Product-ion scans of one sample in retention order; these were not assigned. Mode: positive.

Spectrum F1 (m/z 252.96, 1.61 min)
strong (>30%): 180.92 198.93 200.92 216.94 234.95 234.98 235.96
medium (5-30%): 103.39 113.48 122.60 124.06 138.97 177.92 199.96 218.93 224.94 231.54 235.94

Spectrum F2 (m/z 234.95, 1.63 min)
strong (>30%): 131.98 132.91 148.94 160.91 178.92 182.92 198.93 200.16 200.94 209.05 209.95 216.94 234.95
medium (5-30%): 132.64 139.00 140.91 174.99 198.95

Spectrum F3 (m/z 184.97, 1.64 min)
strong (>30%): 82.46 97.96 115.97 116.93 120.95 124.97 125.48 128.44 133.98 134.48 134.98 138.97 142.98 164.47 173.99
medium (5-30%): 134.94 156.97 182.92

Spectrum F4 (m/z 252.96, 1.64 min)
strong (>30%): 198.93 216.93 234.95
medium (5-30%): 107.51 138.73 143.39 159.16 174.98 182.91 199.94 200.93 217.95 223.92 234.98 235.95 236.95 238.91 252.96

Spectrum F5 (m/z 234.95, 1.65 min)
strong (>30%): 168.93 198.93 202.95 216.94 234.95
medium (5-30%): 76.74 124.32 137.08 152.96 156.99 164.06 178.92 179.74 199.93 200.93 203.95 218.94 222.93

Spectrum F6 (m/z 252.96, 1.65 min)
strong (>30%): 198.92 216.94 234.95
medium (5-30%): 80.54 125.07 126.11 133.91 135.34 137.95 176.90 182.92 194.44 197.62 201.93 206.90 235.95 236.94 252.96

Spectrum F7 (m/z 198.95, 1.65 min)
strong (>30%): 120.95 122.95 138.96 140.96 156.96 174.97
medium (5-30%): 45.15 70.95 96.69 96.94 106.99 116.71 120.97 146.97 164.98 167.98 173.93 194.92

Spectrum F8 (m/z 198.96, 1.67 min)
strong (>30%): 138.95 140.96 156.96 158.96 174.97
medium (5-30%): 50.66 62.47 89.58 118.94 121.95 122.94 131.98 151.05 157.96 162.94 176.02 176.45 192.99

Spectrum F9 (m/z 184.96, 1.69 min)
strong (>30%): 124.97 133.98 134.94 142.98
medium (5-30%): 77.52 92.51 105.94 111.96 115.97 124.99 125.47 128.50 134.48 135.98 137.95 145.49 163.96 172.97

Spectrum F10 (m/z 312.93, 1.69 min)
strong (>30%): 141.89 220.91 247.89 258.89 267.20 276.90 278.91 294.91
medium (5-30%): 97.99 168.10 221.07 229.93 233.43 236.85 260.92 269.94 289.89 290.91

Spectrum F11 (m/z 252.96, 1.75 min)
strong (>30%): 198.93 208.92 216.94 234.95 252.96
medium (5-30%): 66.98 73.95 155.45 163.97 180.92 186.91 194.41 198.89 219.94 234.92 235.94 236.95 248.94

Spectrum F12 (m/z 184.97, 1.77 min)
strong (>30%): 90.96 97.96 98.46 98.96 115.97 116.93 124.97 133.98 142.98 145.96 152.95 157.98 163.96
medium (5-30%): 61.73 104.94 134.98 138.97 140.97

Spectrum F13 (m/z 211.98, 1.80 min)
strong (>30%): 88.95 97.96 106.97 112.99 115.97 116.47 120.95 124.97 125.48 125.98 133.98 134.95 134.98 135.98 142.98 160.00 171.97 176.98

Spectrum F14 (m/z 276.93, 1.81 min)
strong (>30%): 68.80 116.93 134.95 144.45 152.96 158.93 164.94 170.96 180.92 180.95 183.95 198.93 200.92 208.93 209.92 216.93 234.95 252.93

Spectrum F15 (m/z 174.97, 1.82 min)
strong (>30%): 108.28 115.98 124.97 133.98 138.95 140.95 156.96 174.97
medium (5-30%): 59.75 68.49 74.77 103.04 120.95 122.95 124.64 139.95 143.48 146.53

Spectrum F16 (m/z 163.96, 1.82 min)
strong (>30%): 97.96 98.46 115.97 120.43 129.95 133.46 133.98 134.94 142.99
medium (5-30%): 56.96 106.97 109.22 120.09 124.97 126.96 145.95 148.02 163.96

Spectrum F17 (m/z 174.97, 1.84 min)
strong (>30%): 138.95 156.96 174.98
medium (5-30%): 48.47 95.84 108.37 115.76 116.94 116.97 120.95 122.95 124.97 131.70 138.96 140.96 145.63 154.99 165.98

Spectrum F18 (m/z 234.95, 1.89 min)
strong (>30%): 198.92 200.92 216.93 234.95
medium (5-30%): 118.82 119.64 125.94 134.90 138.96 143.99 160.91 165.48 167.92 170.04 176.90 177.02 180.92 218.94

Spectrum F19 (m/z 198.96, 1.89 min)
strong (>30%): 138.95 140.95 156.96 174.97
medium (5-30%): 58.78 61.21 69.05 95.62 117.43 122.96 133.98 134.96 145.04 157.96 158.97 175.96 176.98 192.98

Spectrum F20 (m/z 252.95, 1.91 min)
strong (>30%): 198.93 234.95 235.95
medium (5-30%): 99.95 121.95 138.71 146.71 174.98 195.93 197.91 198.12 201.92 203.94 216.94 217.92 218.93 229.49 239.94

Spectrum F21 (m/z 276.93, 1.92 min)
strong (>30%): 79.98 103.84 181.47 182.94 194.91 201.04 207.89 214.93 219.89 225.91 234.96 239.93 260.95
medium (5-30%): 134.94 173.17 179.48 196.98 236.95

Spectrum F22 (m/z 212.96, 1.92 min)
strong (>30%): 88.96 106.96 124.97 133.98 134.97
medium (5-30%): 69.98 74.27 85.45 97.01 97.95 116.47 116.94 135.97 139.03 154.95 172.97 188.97 193.08

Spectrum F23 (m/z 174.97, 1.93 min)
strong (>30%): 68.68 84.56 116.93 120.94 124.12 134.95 136.95 138.95 139.95 140.96 156.96 158.98 174.97
medium (5-30%): 54.38 97.96 103.97 118.94 128.99

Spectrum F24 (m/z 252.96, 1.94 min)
strong (>30%): 198.93 216.94 234.95
medium (5-30%): 58.29 67.31 119.09 123.72 152.02 172.92 180.92 183.77 195.90 199.18 231.69 236.95 238.92 240.43 250.25

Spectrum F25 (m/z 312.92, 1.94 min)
strong (>30%): 134.96 203.49 207.89 223.87 237.94 242.92 250.92 255.46 258.90 259.86 276.91 278.92 286.91 288.91 291.40 294.92 312.94 312.99

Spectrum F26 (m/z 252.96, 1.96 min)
strong (>30%): 198.93 216.94 234.95 235.94
medium (5-30%): 104.42 117.00 122.86 172.95 174.97 191.93 199.93 201.92 216.98 217.93 221.93 236.94 237.49 239.93

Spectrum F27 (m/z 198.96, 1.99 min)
strong (>30%): 138.96 156.96 156.99 174.97
medium (5-30%): 67.15 107.00 115.77 115.97 120.95 124.72 132.90 139.95 140.95 144.98 157.98 158.97 175.97 176.97

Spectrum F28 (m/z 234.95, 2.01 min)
strong (>30%): 52.69 97.75 104.95 112.94 128.95 138.96 148.94 168.93 180.92 187.92 188.02 198.91 200.93 208.92 216.94 218.93 218.97 234.95

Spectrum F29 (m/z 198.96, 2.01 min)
strong (>30%): 120.94 120.95 156.96 164.46 174.97 176.98
medium (5-30%): 116.93 122.21 122.95 134.94 138.96 139.95 140.96 152.95 156.28 157.96 162.98 192.99

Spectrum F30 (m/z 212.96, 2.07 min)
strong (>30%): 68.82 97.96 115.97 124.97 133.98 134.95 136.95 212.92
medium (5-30%): 88.95 107.97 122.95 134.48 138.96 139.96 142.98 143.48 152.95 154.96

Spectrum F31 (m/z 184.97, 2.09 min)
strong (>30%): 97.96 115.97 124.97 133.98 138.97
medium (5-30%): 88.96 98.46 99.95 116.47 116.97 120.96 125.97 134.49 139.97 142.98 143.98 154.96 164.97

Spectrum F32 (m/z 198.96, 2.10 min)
strong (>30%): 46.40 60.11 116.93 116.98 118.16 120.94 120.96 121.95 122.95 138.96 140.95 142.01 150.95 156.97 167.39 174.97 176.99 177.97

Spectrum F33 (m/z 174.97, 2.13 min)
strong (>30%): 49.94 73.30 86.34 97.96 98.95 99.56 115.97 121.53 129.96 133.98 134.94 136.94 138.95 139.95 142.98 143.49 156.96 174.97

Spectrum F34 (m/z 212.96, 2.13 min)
strong (>30%): 88.95 106.96 117.93 122.97 124.98 133.98 134.98 136.95 138.96 142.98 165.13 171.92 176.98 200.95
medium (5-30%): 116.97 134.48 140.99 176.89

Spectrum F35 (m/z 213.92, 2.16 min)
strong (>30%): 97.96 98.96 106.96 115.97 116.97 124.97 129.47 133.98 134.48 134.94 134.97 142.98 144.98 158.93 172.97 174.97 189.47 198.00

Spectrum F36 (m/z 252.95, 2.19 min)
strong (>30%): 138.96 180.92 198.93 199.93 200.92 207.94 208.93 216.93 234.95 252.95
medium (5-30%): 116.93 147.47 183.91 195.07 205.42 222.43 232.96 235.96

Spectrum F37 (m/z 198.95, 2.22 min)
strong (>30%): 138.95 140.96 156.96 174.97 176.98
medium (5-30%): 80.16 92.07 96.94 116.94 122.95 123.96 131.98 134.96 136.93 154.94 157.96 164.31 192.99

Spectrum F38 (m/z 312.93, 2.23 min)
strong (>30%): 258.90 276.91 277.91 294.92
medium (5-30%): 156.89 160.92 228.89 242.91 252.41 259.90 260.89 263.90 278.90 286.90 295.92 296.92 297.89 312.93

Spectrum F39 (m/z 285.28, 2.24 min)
strong (>30%): 140.16 180.92 182.93 199.89 216.38 226.89 234.95 239.03 239.94 260.92 268.94 285.30
medium (5-30%): 162.03 184.09 199.14 199.92 228.90 237.88

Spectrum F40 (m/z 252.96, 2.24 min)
strong (>30%): 198.93 216.94 234.95 252.96
medium (5-30%): 78.75 149.05 151.27 177.91 180.92 196.69 200.90 208.92 216.90 218.93 230.94 235.95 236.94 236.98

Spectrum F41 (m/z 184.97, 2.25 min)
strong (>30%): 106.97 115.97 116.97 117.61 124.97 133.98 138.96 142.98 156.98 172.97
medium (5-30%): 88.95 91.41 97.80 97.96 125.97 134.48 143.99 185.01

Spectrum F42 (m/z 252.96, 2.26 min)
strong (>30%): 198.93 216.94 234.95
medium (5-30%): 45.05 74.34 101.48 126.00 156.98 158.93 162.72 167.91 168.75 180.92 183.92 188.65 218.95 236.94 252.94

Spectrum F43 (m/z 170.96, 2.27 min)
strong (>30%): 116.93 133.98 134.94 143.99
medium (5-30%): 56.00 78.60 99.13 116.47 117.93 119.74 128.96 134.48 135.94 142.99 152.98 154.95 163.96 170.97

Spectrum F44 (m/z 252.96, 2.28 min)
strong (>30%): 198.93 216.93 234.95
medium (5-30%): 69.13 95.72 97.97 126.51 180.92 199.92 215.71 218.93 234.99 235.94 239.92 239.95 240.43 240.93 252.96

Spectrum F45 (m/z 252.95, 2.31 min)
strong (>30%): 198.92 216.94 234.95 252.95
medium (5-30%): 156.98 158.92 168.93 180.92 187.06 199.93 203.92 204.95 232.43 233.91 234.64 235.95 236.95 238.07

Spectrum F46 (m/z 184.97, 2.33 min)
strong (>30%): 88.96 97.00 106.96 107.46 111.96 115.97 120.95 124.97 125.47 133.98 134.48 136.95 142.98 143.98 174.98
medium (5-30%): 63.35 104.96 140.97

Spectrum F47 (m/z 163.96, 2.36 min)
strong (>30%): 72.62 90.95 115.97 116.00 116.93 116.97 124.97 133.98 134.94 134.98 142.98 145.94 152.95 159.89
medium (5-30%): 86.45 124.89 126.87 134.48

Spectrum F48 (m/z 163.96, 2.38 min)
strong (>30%): 88.95 88.98 89.45 97.00 99.00 106.97 115.97 116.94 124.97 133.98 134.48 134.56 134.94 134.97 135.94 145.95 146.94 152.95

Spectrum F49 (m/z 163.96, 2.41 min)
strong (>30%): 77.55 89.45 115.97 116.93 142.99
medium (5-30%): 55.77 66.29 70.09 98.46 106.96 107.46 111.96 127.93 133.98 134.99 136.95 152.95 154.95

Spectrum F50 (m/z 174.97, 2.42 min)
strong (>30%): 138.95 156.96 174.97
medium (5-30%): 80.98 85.90 88.95 97.95 114.15 120.45 120.95 130.01 133.98 134.63 135.94 140.96 148.95 158.96 170.96

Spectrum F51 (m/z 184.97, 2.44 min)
strong (>30%): 78.02 97.96 101.95 106.96 115.97 124.98 133.98 143.49 145.96 156.98
medium (5-30%): 59.94 97.99 116.66 120.96 134.94 137.19 142.98 163.95

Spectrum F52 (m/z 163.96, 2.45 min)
strong (>30%): 89.95 106.97 115.97 124.97 133.98 134.46 136.95 143.98 152.95
medium (5-30%): 82.10 84.56 97.96 134.06 134.48 134.95 152.98 156.96 156.98

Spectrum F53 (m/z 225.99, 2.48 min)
strong (>30%): 138.96 147.41 152.95 162.14 166.96 168.92 171.03 174.94 174.98 184.97 193.09 200.95
medium (5-30%): 60.97 113.97 120.95 156.97 176.97 195.01

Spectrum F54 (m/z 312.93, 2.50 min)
strong (>30%): 156.36 173.67 193.89 203.91 254.91 258.89 259.88 269.92 271.88 276.91 286.93 294.92 296.87 312.92
medium (5-30%): 157.59 260.92 272.89 295.91

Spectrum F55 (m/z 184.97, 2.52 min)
strong (>30%): 97.96 106.97 115.97 124.97 133.94 133.98 142.98 163.97
medium (5-30%): 88.96 98.46 125.47 127.95 134.48 136.95 143.99 145.95 152.95 174.98

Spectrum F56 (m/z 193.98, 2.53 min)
strong (>30%): 61.88 116.93 125.39 134.94 136.95 151.93 152.95 174.98 176.98
medium (5-30%): 70.12 112.42 120.03 135.95 138.96 141.81 150.92

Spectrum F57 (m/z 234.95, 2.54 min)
strong (>30%): 110.08 116.93 121.63 138.96 145.89 150.91 156.00 168.93 180.92 185.91 191.95 198.93 200.92 205.93 214.92 216.94 221.92 234.95

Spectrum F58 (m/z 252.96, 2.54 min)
strong (>30%): 198.92 199.91 208.93 216.94 234.95 236.96 252.95
medium (5-30%): 128.98 147.62 164.93 177.91 182.93 194.91 198.02 218.94 230.93 233.75 235.94

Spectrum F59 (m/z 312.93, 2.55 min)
strong (>30%): 128.99 182.92 239.37 240.39 251.91 258.90 260.89 265.92 271.93 276.90 277.91 282.90 286.91 290.89 294.92 296.71 297.89 312.93

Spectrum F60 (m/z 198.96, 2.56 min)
strong (>30%): 122.95 138.95 139.95 140.96 156.96 158.97 174.98
medium (5-30%): 45.39 67.02 88.99 104.57 115.99 120.95 121.15 134.94 168.66 175.97 193.98

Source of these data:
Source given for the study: Actinomyces
Instrument: maXis
Study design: Fractions of extracts from 39 marine-derived actinomycete bacterial strains were analysed by LC-MS for natural product discovery. Solvent blanks are interspersed between samples. No experimental comparison is designed.
Title: ICBG Stuffs Upload
